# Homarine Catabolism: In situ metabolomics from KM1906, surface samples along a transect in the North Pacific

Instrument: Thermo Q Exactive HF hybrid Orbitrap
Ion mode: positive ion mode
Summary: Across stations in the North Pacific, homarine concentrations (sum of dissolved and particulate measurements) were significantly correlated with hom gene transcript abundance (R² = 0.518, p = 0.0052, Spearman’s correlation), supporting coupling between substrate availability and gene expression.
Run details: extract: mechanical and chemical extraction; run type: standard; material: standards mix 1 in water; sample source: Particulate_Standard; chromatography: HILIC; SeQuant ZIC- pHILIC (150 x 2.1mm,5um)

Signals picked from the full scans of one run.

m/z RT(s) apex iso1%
125.071 277 2.9e5 -
144.102 277 2.0e5 -
235.162 277 1.6e5 -
130.159 277 2.4e5 -
173.081 279 3.2e5 -
138.069 279 1.3e5 -
60.045 280 3.7e5 -
88.076 281 6.9e5 -
431.101 281 4.4e5 -
386.043 282 7.8e5 -
91.030 282 1.7e5 -
347.150 282 1.4e5 -
163.075 282 1.2e5 -
83.061 283 1.2e6 -
521.098 283 2.9e5 -
166.098 284 1.6e5 -
136.062 286 7.7e7 6
113.108 286 1.7e6 -
137.059 286 1.4e6 7
177.088 286 1.9e5 -
119.036 287 4.0e5 -
210.050 290 1.2e5 -
114.092 292 4.9e5 -
166.086 293 5.7e6 11
120.081 294 5.1e6 10
113.108 294 1.5e6 -
249.121 294 6.2e5 -
103.055 295 5.4e5 -
112.062 300 2.3e5 -
95.061 301 1.1e5 -
227.125 304 3.5e6 -
115.064 304 7.5e5 5
364.047 304 3.1e5 -
114.067 305 6.5e7 5
313.144 305 1.8e5 -
92.037 308 1.2e6 -
228.129 308 3.7e5 -
409.105 308 1.5e5 -
88.076 324 7.2e5 -
113.108 325 1.4e6 -
